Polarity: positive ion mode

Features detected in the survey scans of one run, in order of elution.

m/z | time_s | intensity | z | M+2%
506.473 | 1040 | 2.7e1 | - | -
656.612 | 1040 | 4.4e1 | - | -
587.538 | 1040 | 3.7e1 | - | -
524.527 | 1040 | 3.5e1 | - | -
561.518 | 1040 | 3.4e1 | - | -
553.558 | 1040 | 3.4e1 | - | -
584.494 | 1040 | 2.7e1 | - | -
693.687 | 1040 | 1.7e1 | - | -
744.744 | 1040 | 1.7e1 | - | -
619.594 | 1041 | 4.6e1 | - | -
217.110 | 1041 | 3.3e1 | - | -
512.524 | 1041 | 3.2e1 | - | -
526.433 | 1041 | 2.0e1 | - | -
505.438 | 1041 | 1.6e1 | - | -
112.091 | 1041 | 2.4e1 | - | -
103.962 | 1041 | 1.8e1 | - | -
764.760 | 1041 | 1.1e1 | - | -
658.634 | 1042 | 4.7e1 | - | -
690.691 | 1042 | 4.5e1 | - | -
565.560 | 1042 | 3.8e1 | - | -
765.563 | 1042 | 3.5e1 | - | -
653.674 | 1042 | 2.0e1 | - | -
625.551 | 1042 | 1.9e1 | - | -
250.189 | 1042 | 1.2e1 | - | -
633.606 | 1042 | 4.7e1 | - | -
672.637 | 1042 | 4.3e1 | - | -
601.546 | 1042 | 3.8e1 | - | -
670.632 | 1042 | 3.4e1 | - | -
612.643 | 1042 | 3.0e1 | - | -
492.463 | 1042 | 2.0e1 | - | -
511.509 | 1042 | 1.7e1 | - | -
605.425 | 1042 | 1.3e1 | - | -
149.938 | 1042 | 1.1e1 | - | -
630.603 | 1043 | 4.3e1 | - | -
406.334 | 1043 | 3.5e1 | - | -
546.500 | 1043 | 3.4e1 | - | -
525.524 | 1043 | 3.3e1 | - | -
695.520 | 1043 | 2.2e1 | - | -
720.736 | 1043 | 2.1e1 | - | -
555.569 | 1043 | 2.1e1 | - | -
391.291 | 1043 | 2.0e1 | - | -
697.655 | 1043 | 1.7e1 | - | -
473.367 | 1043 | 1.6e1 | - | -
385.300 | 1043 | 3.3e1 | - | -
584.617 | 1043 | 3.0e1 | - | -
494.468 | 1043 | 2.2e1 | - | -
415.307 | 1043 | 2.1e1 | - | -
702.568 | 1043 | 2.0e1 | - | -
689.535 | 1043 | 1.5e1 | - | -
522.514 | 1044 | 3.8e1 | - | -
535.511 | 1044 | 3.2e1 | - | -
518.462 | 1044 | 2.5e1 | - | -
611.528 | 1044 | 2.4e1 | - | -
556.487 | 1044 | 2.3e1 | - | -
665.685 | 1044 | 2.2e1 | - | -
519.462 | 1044 | 2.2e1 | - | -
501.412 | 1044 | 1.5e1 | - | -
703.549 | 1044 | 1.1e1 | - | -
561.512 | 1044 | 4.1e1 | - | -
642.598 | 1044 | 3.8e1 | - | -
313.238 | 1044 | 3.1e1 | - | -
413.271 | 1044 | 2.7e1 | - | -
675.540 | 1044 | 2.5e1 | - | -
102.090 | 1044 | 2.3e1 | - | -
489.348 | 1044 | 2.0e1 | - | -
557.585 | 1044 | 1.2e1 | - | -
524.518 | 1045 | 4.6e1 | - | -
600.544 | 1045 | 3.8e1 | - | -
651.652 | 1045 | 3.3e1 | - | -
584.521 | 1045 | 2.3e1 | - | -
265.970 | 1045 | 2.2e1 | - | -
341.270 | 1045 | 1.9e1 | - | -
805.595 | 1045 | 1.0e1 | - | -
530.460 | 1045 | 2.3e1 | - | -
683.620 | 1045 | 1.9e1 | - | -
215.132 | 1045 | 1.1e1 | - | -
548.528 | 1046 | 4.2e1 | - | -
508.497 | 1046 | 3.7e1 | - | -
575.536 | 1046 | 3.7e1 | - | -
637.642 | 1046 | 3.3e1 | - | -
707.720 | 1046 | 1.5e1 | - | -
581.586 | 1046 | 4.3e1 | - | -
678.694 | 1046 | 4.1e1 | - | -
217.110 | 1046 | 3.2e1 | - | -
570.489 | 1046 | 2.4e1 | - | -
482.480 | 1046 | 1.6e1 | - | -
577.549 | 1047 | 4.5e1 | - | -
567.572 | 1047 | 3.7e1 | - | -
539.541 | 1047 | 3.4e1 | - | -
696.646 | 1047 | 3.2e1 | - | -
520.492 | 1047 | 3.1e1 | - | -
726.468 | 1047 | 2.5e1 | - | -
494.476 | 1047 | 2.5e1 | - | -
558.509 | 1047 | 2.3e1 | - | -
866.529 | 1047 | 2.2e1 | - | -
570.600 | 1047 | 2.1e1 | - | -
542.446 | 1047 | 1.9e1 | - | -
522.501 | 1047 | 4.6e1 | - | -
508.485 | 1047 | 3.3e1 | 1 | -
459.334 | 1047 | 2.6e1 | - | -
